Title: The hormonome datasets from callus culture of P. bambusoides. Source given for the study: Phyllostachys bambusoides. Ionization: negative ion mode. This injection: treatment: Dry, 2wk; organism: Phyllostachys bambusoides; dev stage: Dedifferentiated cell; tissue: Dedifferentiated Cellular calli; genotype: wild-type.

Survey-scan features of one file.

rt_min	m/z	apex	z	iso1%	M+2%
6.12	291.091	1.5e5	-	-	-
6.13	289.025	4.8e3	-	-	-
6.15	289.121	3.8e3	-	-	-
6.16	291.145	7.7e4	-	-	-
6.18	291.181	2.0e5	-	-	-
6.18	291.172	5.1e4	-	-	-
6.19	289.166	3.1e6	-	-	-
6.23	291.008	1.4e3	-	-	-
6.30	290.988	1.8e3	-	-	-
6.33	291.099	9.9e3	-	-	-
6.33	289.050	3.5e3	-	-	-
6.34	291.160	2.6e3	-	-	-
6.35	289.076	2.2e4	-	-	-
6.37	289.112	4.3e3	-	-	-
6.38	291.181	7.6e4	-	-	-
6.40	289.120	9.2e3	-	-	-
6.42	291.196	2.4e3	-	-	-
6.44	289.179	3.7e3	-	-	-
6.45	289.060	1.6e3	-	-	-
6.46	289.183	4.7e3	-	-	-
6.46	289.152	2.3e3	-	-	-
6.46	291.091	5.9e5	-	-	-
6.51	289.152	2.6e3	-	-	-
6.55	289.105	2.2e3	-	-	-
6.55	289.143	1.7e3	-	-	-
6.57	291.135	1.5e4	-	-	-
6.59	291.181	8.3e4	-	-	-
6.62	291.172	1.7e4	-	-	-
6.62	291.126	2.3e3	-	-	-
6.63	289.166	9.6e5	-	-	-
6.65	291.196	1.9e3	-	-	-
6.69	289.130	2.1e5	-	-	-
6.70	290.987	1.5e3	-	-	-
6.72	289.084	7.7e3	-	-	-
6.72	291.126	2.0e3	-	-	-
6.73	289.024	8.6e3	-	-	-
6.74	291.118	2.4e3	-	-	-
6.76	291.195	1.6e3	-	-	-
6.76	289.049	2.7e3	-	-	-
6.78	291.072	2.6e3	-	-	-
6.79	291.125	1.8e3	-	-	-
6.86	289.120	7.8e3	-	-	-
6.87	289.112	1.7e3	-	-	-
6.88	291.096	8.7e5	-	-	-
6.92	289.182	5.7e3	-	-	-
6.94	289.179	3.5e3	-	-	-
6.96	291.145	1.9e5	-	-	-
7.02	291.181	7.9e4	-	-	-
7.04	289.076	1.3e5	-	-	-
7.06	291.135	6.9e4	-	-	-
7.09	289.092	2.7e5	-	-	-
7.09	291.109	2.8e4	-	-	-
7.11	289.084	1.3e4	-	-	-
7.13	291.160	2.8e3	-	-	-
7.15	291.125	2.2e3	-	-	-
7.15	289.031	2.9e3	-	-	-
7.18	291.091	7.1e4	-	-	-
7.20	289.049	2.8e3	-	-	-
7.23	291.145	3.3e5	-	-	-
7.25	291.171	2.9e4	-	-	-
7.26	289.166	1.7e6	-	-	-
7.27	291.099	7.4e3	-	-	-
7.28	291.051	4.3e3	-	-	-
7.28	291.008	1.2e3	-	-	-
7.31	289.112	2.0e3	-	-	-
7.33	291.160	2.3e3	-	-	-
7.33	290.988	1.7e3	-	-	-
7.35	289.062	1.4e4	-	-	-
7.35	289.084	7.4e3	-	-	-
7.35	291.197	1.6e3	-	-	-
7.36	289.121	1.1e4	-	-	-
7.36	291.124	2.5e3	-	-	-
7.46	291.160	1.8e3	-	-	-
7.47	289.129	2.8e5	-	-	-
7.53	136.991	2.6e3	-	-	-
7.54	141.092	1.3e4	-	-	-
7.57	141.056	2.2e4	-	-	-
7.59	136.991	3.5e3	-	-	-
7.59	137.036	3.5e3	-	-	-
7.61	141.017	5.0e4	-	-	-
7.61	141.050	9.4e3	-	-	-
7.63	137.004	2.9e3	-	-	-
7.63	141.019	2.0e4	-	-	-
7.66	137.020	4.4e4	-	-	-
7.66	140.986	5.3e4	-	-	-
7.68	137.029	1.6e3	-	-	-
7.72	137.044	1.3e3	-	-	-
7.73	137.004	3.1e3	-	-	-
7.75	137.097	1.4e3	-	-	-
7.79	137.044	1.2e3	-	-	-
7.79	137.050	4.8e2	-	-	-
7.80	141.050	3.2e4	-	-	-
7.81	137.029	1.6e3	-	-	-
7.82	136.991	3.2e3	-	-	-
7.83	137.020	3.8e3	-	-	-
7.83	137.030	1.6e3	-	-	-
7.87	137.036	2.8e3	-	-	-
7.92	141.067	1.1e3	-	-	-
7.94	136.974	1.3e3	-	-	-
8.01	141.050	1.0e6	-	-	-
8.03	137.061	5.0e3	-	-	-
8.05	140.986	4.8e4	-	-	-
8.06	137.044	7.3e2	-	-	-
8.07	137.018	1.6e3	-	-	-
8.07	137.029	1.5e3	-	-	-
8.07	141.031	3.2e3	-	-	-
8.11	137.024	2.9e5	-	-	-
8.13	137.044	8.5e2	-	-	-
8.15	137.019	1.3e3	-	-	-
8.19	140.986	5.9e4	-	-	-
8.21	137.061	4.3e3	-	-	-
8.21	137.036	3.0e3	-	-	-
8.23	141.067	1.3e3	-	-	-
8.24	137.044	1.4e3	-	-	-
8.26	136.991	3.0e3	-	-	-
8.27	137.097	1.6e3	-	-	-
8.30	137.036	3.3e3	-	-	-
8.31	141.092	1.4e4	-	-	-
8.35	137.061	2.5e3	-	-	-
8.37	141.056	1.3e4	-	-	-
8.37	141.002	2.1e3	-	-	-
8.44	136.999	1.4e3	-	-	-
8.45	137.061	3.1e3	-	-	-
8.45	141.067	9.3e2	-	-	-
8.46	137.051	2.6e3	-	-	-
8.46	137.052	2.6e3	-	-	-
8.47	137.049	3.2e3	-	-	-
8.49	137.036	3.0e3	-	-	-
8.50	137.044	7.6e2	-	-	-
8.51	137.097	9.4e2	-	-	-
8.53	136.991	3.0e3	-	-	-
8.56	141.002	4.9e2	-	-	-
8.58	141.031	3.7e3	-	-	-
8.59	141.056	8.9e3	-	-	-
8.60	137.028	1.2e3	-	-	-
8.61	136.991	3.0e3	-	-	-
8.62	141.092	2.5e4	-	-	-
8.65	141.067	8.5e2	-	-	-
8.65	137.097	8.3e2	-	-	-
8.67	137.036	3.6e3	-	-	-
8.68	140.994	9.1e2	-	-	-
8.73	347.118	5.5e4	-	-	-
8.74	349.165	1.9e3	-	-	-
8.78	347.148	1.2e4	-	-	-
8.80	349.086	4.4e3	-	-	-
8.80	347.172	6.7e5	-	-	-
8.81	349.177	2.0e4	-	-	-
8.81	349.124	3.4e3	-	-	-
8.81	349.024	3.2e3	-	-	-
8.82	349.115	7.6e3	-	-	-
8.83	349.070	1.2e4	-	-	-
8.86	347.161	7.6e4	-	-	-
8.87	347.089	1.4e5	-	-	-
8.87	349.151	3.8e5	-	-	-
8.92	349.106	7.2e3	-	-	-
8.95	349.187	1.9e5	-	-	-
8.98	347.066	1.8e3	-	-	-
9.01	347.126	2.1e4	-	-	-
9.03	347.190	1.0e4	-	-	-
9.04	349.163	2.4e6	-	-	-
9.06	347.099	5.1e3	-	-	-
9.08	347.081	1.3e4	-	-	-
9.13	349.210	2.0e3	-	-	-
9.15	347.172	3.9e5	-	-	-
9.15	346.995	8.2e4	-	-	-
9.18	347.147	1.3e3	-	-	-
9.20	349.094	2.7e5	-	-	-
9.24	349.142	4.3e3	-	-	-
9.28	349.071	2.0e3	-	-	-
9.29	346.961	2.8e3	-	-	-
9.32	349.223	4.4e3	-	-	-
9.35	347.126	2.5e4	-	-	-
9.35	347.090	6.4e3	-	-	-
9.37	349.070	2.0e3	-	-	-
9.38	347.031	4.1e3	-	-	-
9.40	349.141	2.0e4	-	-	-
9.41	347.135	4.8e5	-	-	-
9.49	347.078	3.3e4	-	-	-
9.53	179.108	2.4e3	-	-	-
9.54	173.995	9.6e2	-	-	-
9.61	174.122	1.2e3	-	-	-
9.62	179.088	6.8e4	-	-	-
9.63	173.995	9.6e2	-	-	-
9.64	174.049	1.4e3	-	-	-
9.66	173.926	7.6e2	-	-	-
9.66	179.029	5.9e2	-	-	-
9.67	178.958	9.2e2	-	-	-
9.71	179.119	1.1e4	-	-	-
9.73	174.041	1.7e3	-	-	-
9.83	174.085	2.1e5	-	-	-
9.85	179.083	5.7e2	-	-	-
9.87	174.122	9.5e3	-	-	-
9.89	178.958	9.2e2	-	-	-
9.90	174.096	2.8e3	-	-	-
9.91	179.056	7.4e3	-	-	-
9.91	179.046	2.5e3	-	-	-
9.94	179.083	7.4e2	-	-	-
9.99	178.978	3.4e4	-	-	-
10.01	178.943	9.2e2	-	-	-
10.03	174.020	1.8e3	-	-	-
10.08	179.035	1.6e5	-	-	-
10.12	179.048	9.5e4	-	-	-
10.12	174.049	1.3e3	-	-	-
10.20	179.010	1.1e4	-	-	-
10.20	179.002	1.5e3	-	-	-
10.24	173.995	9.3e2	-	-	-
10.26	178.994	3.2e3	-	-	-
10.28	179.119	1.0e4	-	-	-
10.30	174.097	3.4e3	-	-	-
10.38	174.122	6.8e3	-	-	-
10.39	174.049	1.5e3	-	-	-
10.42	179.072	5.8e4	-	-	-
10.45	179.046	1.9e3	-	-	-
10.48	179.083	9.4e2	-	-	-
10.55	179.079	4.9e3	-	-	-
10.56	174.064	9.8e2	-	-	-
10.58	174.028	2.1e3	-	-	-
10.59	179.088	9.8e5	-	-	-
10.62	179.098	2.0e3	-	-	-
10.63	179.116	1.3e3	-	-	-
10.63	174.085	6.0e4	-	-	-
10.64	179.080	3.4e3	-	-	-
10.66	174.110	1.2e3	-	-	-
10.66	178.999	3.8e3	-	-	-
10.68	174.078	8.3e2	-	-	-
10.72	174.056	5.1e3	-	-	-
10.76	174.049	1.5e3	-	-	-
10.79	173.995	9.9e2	-	-	-
10.81	178.958	8.3e2	-	-	-
10.83	174.049	1.1e3	-	-	-
10.83	173.926	1.0e3	-	-	-
10.85	179.029	7.3e2	-	-	-
10.86	179.075	1.5e3	-	-	-
10.87	178.943	6.3e2	-	-	-
10.88	174.049	1.2e3	-	-	-
10.90	174.077	6.2e2	-	-	-
10.95	179.063	1.5e3	-	-	-
10.98	179.062	3.9e3	-	-	-
10.99	174.110	2.7e3	-	-	-
11.02	179.071	6.7e5	-	-	-
11.03	174.122	1.8e4	-	-	-
11.05	174.096	1.2e3	-	-	-
11.06	179.080	3.2e3	-	-	-
11.09	174.085	3.2e4	-	-	-
11.15	174.077	4.3e3	-	-	-
11.16	179.046	2.2e3	-	-	-
11.17	173.926	6.1e2	-	-	-
11.21	179.071	5.8e5	-	-	-
11.22	174.122	2.0e4	-	-	-
11.24	179.108	2.7e3	-	-	-
11.25	179.098	9.3e2	-	-	-
11.30	178.958	7.5e2	-	-	-
11.31	173.926	1.1e3	-	-	-
11.31	179.027	2.5e3	-	-	-
11.32	174.049	1.4e3	-	-	-
11.34	173.995	1.2e3	-	-	-
11.38	179.035	8.6e5	-	-	-
11.41	179.044	4.1e3	-	-	-
11.46	174.056	2.3e3	-	-	-
11.47	178.958	9.0e2	-	-	-
11.52	263.035	4.7e3	-	-	-
11.53	269.113	1.2e3	-	-	-
11.55	263.112	1.0e4	-	-	-
11.61	263.020	7.8e2	-	-	-
11.65	263.093	5.3e4	-	-	-
11.67	269.046	1.9e3	-	-	-
11.68	269.058	1.6e3	-	-	-
11.69	269.123	1.9e3	-	-	-
11.70	263.140	1.2e3	-	-	-
11.71	263.104	7.8e3	-	-	-
11.74	269.212	5.8e3	-	-	-
11.78	269.249	1.4e3	-	-	-
11.78	263.140	1.7e3	-	-	-
11.79	269.067	2.4e3	-	-	-
11.81	263.042	1.5e3	-	-	-
11.83	269.045	2.9e3	-	-	-
11.84	269.059	2.8e3	-	-	-
11.86	269.067	2.8e3	-	-	-
11.86	269.114	1.1e3	-	-	-
11.89	263.077	8.3e3	-	-	-
11.93	269.006	9.7e2	-	-	-
11.97	269.124	1.2e3	-	-	-
12.06	269.167	8.3e3	-	-	-
12.06	269.082	1.3e3	-	-	-
12.11	269.115	1.8e3	-	-	-
12.13	263.129	1.8e4	-	-	-
12.14	269.078	1.6e3	-	-	-
12.14	269.123	1.3e3	-	-	-
12.16	263.113	1.9e4	-	-	-
12.16	263.122	2.9e3	-	-	-
12.18	269.103	2.6e5	-	-	-
12.22	263.041	1.7e3	-	-	-
12.27	269.176	1.7e4	-	-	-
12.29	269.022	2.8e3	-	-	-
12.31	269.123	3.6e3	-	-	-
12.33	269.059	3.4e3	-	-	-
12.33	263.150	1.2e5	-	-	-
12.38	263.056	6.1e3	-	-	-
12.40	269.094	3.3e3	-	-	-
12.41	269.159	4.1e3	-	-	-
12.41	263.042	1.3e3	-	-	-
12.43	269.124	1.1e3	-	-	-
12.45	263.104	5.1e5	-	-	-
12.45	269.046	5.7e3	-	-	-
12.46	269.249	1.3e3	-	-	-
12.49	269.059	2.5e3	-	-	-
12.51	269.114	1.3e3	-	-	-
12.52	269.082	1.6e3	-	-	-
12.57	269.249	1.3e3	-	-	-
12.59	269.123	8.7e2	-	-	-
12.59	263.093	8.6e5	-	-	-
12.62	263.080	3.7e3	-	-	-
12.63	263.069	2.5e3	-	-	-
12.67	269.124	1.4e3	-	-	-
12.69	269.150	6.5e3	-	-	-
12.69	269.082	3.6e3	-	-	-
12.74	269.046	4.5e3	-	-	-
12.78	263.150	1.0e4	-	-	-
12.83	263.041	1.4e3	-	-	-
12.86	269.124	1.2e3	-	-	-
12.87	263.129	6.0e4	-	-	-
12.90	263.177	1.6e3	-	-	-
12.90	263.041	1.4e3	-	-	-
12.90	269.176	2.1e4	-	-	-
12.95	262.934	1.8e3	-	-	-
12.97	269.103	5.7e4	-	-	-
12.98	269.046	1.5e4	-	-	-
13.00	262.993	7.9e2	-	-	-
13.01	263.068	2.2e3	-	-	-
13.01	262.976	1.7e3	-	-	-
13.02	269.082	1.8e3	-	-	-
13.06	269.166	1.2e6	-	-	-
13.13	263.129	4.1e5	-	-	-
13.15	269.046	1.5e4	-	-	-
13.17	263.025	7.0e3	-	-	-
13.20	269.139	1.5e5	-	-	-
13.21	262.976	1.6e3	-	-	-
13.23	269.124	1.8e3	-	-	-
13.24	269.059	1.7e3	-	-	-
13.25	269.088	1.3e4	-	-	-
13.25	263.035	1.7e3	-	-	-
13.27	268.999	5.3e4	-	-	-
13.28	263.067	1.4e3	-	-	-
13.35	263.041	1.7e3	-	-	-
13.40	269.159	2.3e3	-	-	-
13.42	269.005	1.3e3	-	-	-
13.42	263.069	1.8e3	-	-	-
13.44	269.059	8.4e2	-	-	-
13.45	269.046	1.3e3	-	-	-
13.45	269.067	2.8e3	-	-	-
13.46	263.035	2.1e3	-	-	-
13.48	269.124	1.2e3	-	-	-
13.49	262.976	1.5e3	-	-	-
13.52	268.999	2.2e4	-	-	-
13.55	269.046	1.8e3	-	-	-
13.56	263.069	1.6e3	-	-	-
13.57	263.041	1.4e3	-	-	-
13.58	269.082	4.7e3	-	-	-
13.61	263.140	8.2e2	-	-	-
13.63	263.042	1.4e3	-	-	-
13.64	269.115	1.5e3	-	-	-
13.65	263.069	1.6e3	-	-	-
13.65	269.159	1.5e3	-	-	-
13.66	269.249	1.3e3	-	-	-
13.69	262.935	2.0e3	-	-	-
13.71	269.067	2.3e3	-	-	-
13.71	262.988	1.0e4	-	-	-
13.71	263.068	1.4e3	-	-	-
13.72	269.167	1.3e3	-	-	-
13.75	269.249	9.5e2	-	-	-
13.77	269.167	1.4e3	-	-	-
13.79	262.976	8.5e2	-	-	-
13.83	263.035	1.9e3	-	-	-
13.86	269.082	3.5e4	-	-	-
13.88	263.140	1.8e3	-	-	-
13.88	263.068	1.4e3	-	-	-
13.89	269.114	1.7e3	-	-	-
13.89	269.025	9.7e2	-	-	-
13.92	269.005	1.3e3	-	-	-
13.94	263.041	1.6e3	-	-	-
13.94	269.068	1.7e3	-	-	-
13.95	262.934	2.3e3	-	-	-
13.98	269.124	1.8e3	-	-	-
13.99	263.068	1.5e3	-	-	-
14.00	269.059	3.5e3	-	-	-
14.05	269.067	2.0e3	-	-	-
14.07	268.999	9.8e3	-	-	-
14.07	263.140	1.4e3	-	-	-
14.07	262.976	1.4e3	-	-	-
14.09	263.041	1.4e3	-	-	-
14.09	269.006	1.2e3	-	-	-
14.15	263.041	1.5e3	-	-	-
14.19	269.249	1.0e3	-	-	-
14.20	262.993	9.3e2	-	-	-
14.20	268.980	1.3e3	-	-	-
14.25	263.035	2.2e3	-	-	-
14.26	269.176	2.4e5	-	-	-
14.29	269.249	1.0e3	-	-	-
14.30	269.067	2.2e3	-	-	-
14.32	269.017	1.7e3	-	-	-
